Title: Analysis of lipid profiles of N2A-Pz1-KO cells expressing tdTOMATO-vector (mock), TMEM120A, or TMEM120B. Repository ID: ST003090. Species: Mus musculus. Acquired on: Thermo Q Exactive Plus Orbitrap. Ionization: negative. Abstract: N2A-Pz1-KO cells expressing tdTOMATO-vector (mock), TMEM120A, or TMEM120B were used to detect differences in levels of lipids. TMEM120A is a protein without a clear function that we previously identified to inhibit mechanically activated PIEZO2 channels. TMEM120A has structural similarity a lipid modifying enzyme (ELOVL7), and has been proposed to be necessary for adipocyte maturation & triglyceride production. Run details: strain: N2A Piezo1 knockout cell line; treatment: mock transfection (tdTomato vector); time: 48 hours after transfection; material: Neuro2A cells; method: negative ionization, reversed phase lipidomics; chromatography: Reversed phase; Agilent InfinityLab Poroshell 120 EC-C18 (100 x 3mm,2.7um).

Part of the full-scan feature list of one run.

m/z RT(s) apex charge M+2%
499.4728 810 8.9e4 - -
818.5497 810 8.2e4 - -
592.3980 810 7.3e4 - -
780.5338 810 7.0e4 - -
518.3675 810 6.7e4 - -
835.5911 810 6.0e4 - -
928.6093 810 5.6e4 - -
270.2519 810 5.1e4 - -
297.1528 811 3.4e5 1 -
694.2713 811 2.1e5 - -
692.4519 811 2.0e5 - -
753.5432 811 1.2e5 - -
558.3633 811 1.2e5 - -
293.1790 811 1.2e5 - -
560.4627 811 9.7e4 - -
751.5336 811 9.2e4 - -
843.5549 811 8.4e4 - -
206.0070 811 8.0e4 - -
864.6361 811 7.7e4 - -
262.0379 811 7.5e4 - -
720.4830 811 7.3e4 - -
580.8655 811 7.2e4 - -
495.3629 811 7.0e4 - -
593.5873 811 6.9e4 - -
696.2685 811 6.8e4 - -
351.2206 811 6.5e4 - -
219.0301 811 4.6e4 - -
393.3736 811 3.1e5 - -
421.3297 811 2.4e5 - -
648.4971 811 1.9e5 - -
534.3632 811 1.1e5 - -
870.5296 811 1.1e5 1 -
533.3820 811 8.8e4 - -
655.3894 811 6.2e4 - -
941.6162 811 5.6e4 - -
338.2392 811 4.5e4 - -
704.5248 812 2.5e5 1 -
816.2941 812 1.5e5 - -
797.6059 812 1.5e5 - -
821.5157 812 1.1e5 - -
379.2519 812 9.2e4 - -
905.6115 812 7.6e4 - -
265.0480 812 6.1e4 - -
491.3525 812 5.9e4 - -
401.3442 812 1.2e5 - -
774.5391 812 1.2e5 - -
486.8974 812 1.0e5 - -
845.5701 812 9.5e4 - -
432.8676 812 9.2e4 - -
780.2504 812 8.2e4 - -
724.5204 812 7.7e4 - -
417.3218 812 5.9e4 - -
232.0482 812 5.7e4 - -
838.5999 813 1.9e5 1 -
871.6187 813 1.2e5 1 -
834.5881 813 1.0e5 - -
649.5005 813 6.9e4 - -
708.5468 813 6.2e4 - -
912.5966 813 5.8e4 - -
824.5824 813 3.1e5 1 -
846.5299 813 3.1e5 - -
924.5965 813 2.3e5 1 -
762.5681 813 2.2e5 1 -
396.3925 813 1.8e5 - -
752.5406 813 1.6e5 - -
807.2694 813 8.0e4 - -
431.0477 813 7.9e4 - -
807.5528 813 5.6e4 - -
428.8735 814 2.5e5 - -
800.5833 814 2.1e5 1 -
513.4884 814 1.8e5 - -
838.6211 814 1.4e5 - -
394.3769 814 9.7e4 - -
375.3034 814 8.2e4 - -
720.3219 814 7.9e4 - -
726.5087 814 7.6e4 - -
962.3316 814 7.3e4 - -
401.3190 814 7.3e4 - -
211.1339 814 5.9e4 - -
768.5338 814 3.1e5 1 -
591.5717 814 1.9e5 1 -
312.1718 814 1.7e5 - -
558.4849 814 9.6e4 - -
703.5118 814 9.2e4 - -
255.1601 814 7.3e4 - -
232.9753 814 7.1e4 - -
902.6515 814 7.0e4 - -
578.3461 814 6.0e4 - -
901.6202 814 5.2e4 - -
555.5105 815 2.0e5 - -
952.2901 815 1.9e5 - -
847.5336 815 1.7e5 - -
736.4778 815 1.2e5 - -
693.4553 815 1.1e5 - -
663.5351 815 1.0e5 - -
233.0453 815 1.0e5 - -
700.4824 815 9.3e4 - -
575.4103 815 7.9e4 - -
654.5673 815 7.3e4 - -
520.3509 815 6.0e4 - -
221.0231 815 4.7e4 - -
956.5866 815 4.6e4 - -
894.2510 815 1.9e5 - -
914.6511 815 8.5e4 - -
445.3511 815 6.8e4 - -
477.0271 815 6.8e4 - -
822.5273 815 6.1e4 - -
934.6382 816 2.3e5 1 -
447.3453 816 1.4e5 - -
650.4035 816 1.1e5 - -
770.5306 816 7.2e4 1 -
1174.7659 816 2.7e5 - -
855.5966 816 2.3e5 - -
1163.7520 816 1.2e5 1 -
1129.7449 816 1.2e5 2 -
556.5138 816 8.7e4 - -
718.5384 816 8.3e4 - -
471.3667 816 8.3e4 - -
833.6025 816 5.5e4 - -
699.4794 817 1.6e5 - -
851.6037 817 1.4e5 - -
634.4087 817 1.4e5 1 -
427.3599 817 8.0e4 - -
756.5481 817 5.7e4 - -
786.6124 817 1.5e5 1 -
884.6030 817 1.2e5 1 -
511.4839 817 1.1e5 - -
953.2935 817 8.1e4 - -
427.0536 817 7.0e4 - -
523.3306 817 6.9e4 - -
1122.2501 817 5.9e4 - -
313.0783 817 5.2e4 - -
732.5462 817 5.1e4 - -
733.4531 817 5.0e4 - -
815.6304 818 3.4e5 1 -
318.9044 818 7.3e4 - -
514.4919 818 7.1e4 - -
625.4967 818 7.8e4 - -
887.5859 818 4.4e4 - -
513.4135 818 4.1e4 - -
241.0197 819 5.5e4 - -
580.3961 819 5.2e4 - -
470.3704 819 5.0e4 - -
804.6049 819 3.2e5 - -
467.2437 819 1.4e5 - -
952.2670 819 1.3e5 1 -
745.5507 819 1.1e5 - -
696.4884 819 7.0e4 - -
491.4080 819 5.2e4 - -
512.4872 819 4.7e4 - -
1142.7532 820 2.9e5 2 -
960.6569 820 1.0e5 - -
536.4948 820 7.9e4 - -
492.8885 820 6.9e4 - -
672.4971 820 6.2e4 - -
482.3272 820 1.1e5 - -
982.6012 820 9.8e4 1 -
651.9120 820 6.7e4 - -
226.0575 820 5.3e4 - -
877.6193 821 1.3e5 - -
960.3526 821 9.5e4 - -
651.9482 821 8.5e4 - -
1042.8438 821 7.4e4 - -
515.4298 821 7.0e4 - -
575.4814 822 2.1e5 - -
661.5173 822 1.6e5 - -
257.2394 822 1.2e5 - -
1014.8132 822 9.8e4 - -
817.8440 822 9.5e4 - -
288.9942 822 7.5e4 - -
233.1030 822 6.0e4 - -
366.2705 822 4.2e4 - -
702.5082 823 2.2e5 1 -
297.2433 823 9.1e4 - -
537.4978 823 8.6e4 - -
688.5378 823 8.2e4 - -
315.2537 823 7.9e4 - -
1155.7603 823 6.7e4 - -
796.5488 823 2.1e5 1 -
257.2395 823 1.4e5 - -
213.1859 823 1.3e5 - -
961.6653 823 1.1e5 - -
256.2394 823 6.9e4 - -
750.5387 824 2.9e5 - -
391.3579 824 2.7e5 - -
677.5524 824 2.6e5 - -
961.5243 824 1.1e5 - -
880.6315 824 1.1e5 - -
777.5287 824 1.0e5 - -
312.2984 824 1.0e5 - -
975.1753 824 9.8e4 - -
820.7774 824 9.1e4 - -
253.1445 824 6.7e4 - -
239.0945 824 4.8e4 - -
755.5453 824 3.2e5 - -
453.3946 824 2.9e5 - -
581.3712 824 1.1e5 - -
699.5174 824 9.5e4 - -
753.5295 825 3.4e5 - -
661.5561 825 2.7e5 1 -
819.0469 825 1.5e5 - -
313.1644 825 1.3e5 - -
798.3038 825 1.2e5 - -
961.1633 825 1.2e5 - -
702.5188 825 1.2e5 - -
758.2909 825 1.6e5 1 -
687.5346 825 1.6e5 - -
692.5154 825 1.1e5 - -
211.0975 825 1.1e5 - -
389.2887 825 1.0e5 - -
411.4114 825 9.5e4 - -
271.2277 825 8.3e4 - -
255.1965 825 7.8e4 - -
698.5140 826 2.6e5 - -
411.3841 826 2.5e5 1 -
798.5284 826 2.4e5 - -
698.2695 826 1.9e5 1 -
776.5259 826 1.6e5 - -
673.4826 826 1.4e5 - -
974.1699 826 1.3e5 - -
720.5362 826 1.3e5 - -
962.1675 826 1.2e5 - -
537.4976 826 9.4e4 - -
792.7472 826 8.5e4 - -
771.5738 826 7.8e4 - -
814.5417 826 7.6e4 - -
279.1269 826 6.3e4 - -
537.5074 826 1.8e5 - -
239.1288 826 1.3e5 - -
299.2588 826 6.7e4 - -
250.1447 827 2.9e5 - -
817.5629 827 1.9e5 - -
678.5558 827 1.8e5 - -
758.5628 827 1.0e5 - -
368.3613 827 9.6e4 - -
397.3682 827 7.4e4 - -
745.5418 827 2.8e5 1 -
880.6576 827 2.5e5 - -
974.6731 827 1.8e5 - -
663.5718 827 1.5e5 1 -
712.5298 827 1.1e5 - -
866.6506 827 1.1e5 - -
421.4048 827 9.8e4 - -
581.8732 827 8.6e4 - -
882.6168 828 1.3e5 - -
738.2814 828 1.3e5 - -
753.5556 828 1.3e5 - -
778.2983 828 8.3e4 - -
651.9480 828 7.7e4 - -
312.1717 828 3.4e5 - -
799.5324 828 1.3e5 - -
966.2239 828 1.3e5 - -
293.1789 828 1.3e5 - -
904.6662 829 3.2e5 - -
379.3579 829 2.4e5 - -
267.1435 829 1.5e5 - -
454.3980 829 1.1e5 - -
857.6129 829 1.1e5 - -
1164.7561 829 1.0e5 - -
326.1873 829 3.1e5 - -
771.5602 829 1.6e5 1 -
906.6256 830 3.0e5 1 -
688.5297 830 2.2e5 - -
848.5883 830 1.8e5 - -
327.1800 830 1.4e5 - -
803.6308 830 1.2e5 - -
862.5575 830 8.4e4 - -
204.0358 830 7.9e4 - -
851.6026 830 7.4e4 - -
299.2015 830 6.3e4 - -
816.6140 830 2.6e5 - -
310.2750 830 1.7e5 - -
689.5332 830 1.7e5 - -
991.2710 830 1.4e5 - -
880.6316 830 1.3e5 - -
919.6291 831 2.2e5 - -
905.6702 831 2.0e5 - -
822.5695 831 1.6e5 - -
217.0029 831 1.1e5 - -
702.5181 831 1.0e5 - -
393.3737 831 1.0e5 - -
207.0120 831 5.9e4 - -
856.6101 831 2.7e5 - -
764.5826 831 2.3e5 1 -
825.5462 831 1.8e5 - -
771.5753 831 1.2e5 - -
293.1792 831 1.1e5 - -
635.6345 831 9.8e4 - -
908.6317 831 8.5e4 - -
227.0925 831 7.2e4 - -
270.2518 831 6.9e4 - -
380.3611 831 6.5e4 - -
990.2669 832 2.8e5 - -
847.5860 832 2.8e5 - -
770.5535 832 2.1e5 - -
473.3996 832 1.9e5 - -
819.0606 832 1.4e5 - -
835.5330 832 1.0e5 - -
598.4968 832 9.5e4 - -
279.1634 832 8.1e4 - -
431.0476 832 6.0e4 - -
381.3735 832 2.7e5 1 -
663.6292 832 2.1e5 1 -
846.3430 832 1.5e5 - -
599.5447 832 1.2e5 - -
288.9976 832 7.9e4 - -
389.2694 832 7.4e4 - -
849.5483 833 2.6e5 - -
729.5443 833 1.6e5 - -
872.5454 833 1.6e5 1 -
597.4731 833 1.1e5 - -
820.5643 833 2.2e5 - -
861.5529 833 1.2e5 - -
309.2797 833 7.6e4 - -
840.6160 834 1.6e5 - -
738.5445 834 1.6e5 - -
945.6477 834 1.3e5 - -
730.5598 834 9.3e4 - -
598.5416 834 3.1e5 - -
764.5461 834 1.7e5 - -
754.5555 834 8.7e4 - -
761.5190 834 6.8e4 - -
727.5305 834 6.4e4 - -
202.9396 834 5.0e4 - -
610.5417 835 2.4e5 - -
257.2396 835 1.4e5 - -
242.2207 835 5.6e4 - -
860.6032 835 3.2e5 1 -
731.5686 835 9.9e4 - -
822.5597 835 8.5e4 - -
810.5299 835 7.9e4 - -
813.5484 835 6.2e4 - -
571.4973 836 2.2e5 1 -
734.5619 836 2.2e5 - -
896.6322 836 1.7e5 - -
454.2960 836 1.4e5 1 -
952.6289 836 8.9e4 - -
868.6352 836 7.4e4 - -
417.3218 836 6.9e4 - -
598.5159 837 2.2e5 1 -
857.6312 837 1.2e5 - -
313.1643 837 7.0e4 - -
256.2394 837 5.7e4 - -
780.5721 837 3.3e5 1 -
714.5452 837 1.8e5 1 -
340.2029 837 1.7e5 - -
762.5102 837 1.2e5 - -
315.2537 837 7.2e4 - -
762.5463 837 6.6e4 - -
831.6132 838 3.3e5 - -
904.2887 838 2.5e5 1 -
874.5601 838 1.4e5 - -
530.4501 838 1.2e5 - -
807.5885 838 3.2e5 - -
791.5647 838 2.6e5 - -
659.5464 838 2.5e5 1 -
808.6263 838 1.4e5 - -
467.4101 838 1.2e5 - -
841.6186 838 1.0e5 - -
739.5480 838 1.0e5 - -
1142.5542 838 9.7e4 - -
509.4569 838 9.4e4 - -
645.5574 838 9.3e4 - -
1115.5273 838 8.6e4 - -
882.6254 839 1.2e5 1 -
755.5601 839 1.0e5 - -
611.5451 839 1.0e5 - -
689.5504 839 8.3e4 - -
1191.7812 839 7.2e4 - -
757.5807 839 6.7e4 - -
529.4465 839 2.5e5 - -
923.2844 839 2.5e5 - -
817.6166 839 1.4e5 - -
875.5641 839 1.2e5 - -
293.1756 839 9.5e4 - -
747.5731 839 4.3e4 - -
559.4974 840 2.3e5 1 -
808.5908 840 1.4e5 - -
892.6457 840 1.3e5 - -
623.4892 840 1.2e5 1 -
730.5765 840 1.1e5 - -
903.6164 840 1.1e5 - -
587.5194 840 1.0e5 - -
343.2850 840 5.4e4 - -
585.5483 840 2.2e5 - -
633.6187 840 1.5e5 1 -
573.4942 840 4.7e4 - -
814.6429 841 2.5e5 - -
912.6335 841 2.2e5 1 26
823.6168 841 2.0e5 - -
705.5543 841 1.6e5 - -
784.5492 841 1.5e5 - -
472.3860 841 9.8e4 - -
449.3609 841 2.1e5 1 -
586.5161 841 2.1e5 - -
918.6249 841 1.9e5 - -
623.0143 841 1.5e5 - -
878.6306 841 1.5e5 1 -
430.3789 841 7.1e4 - -
883.6776 841 7.1e4 - -
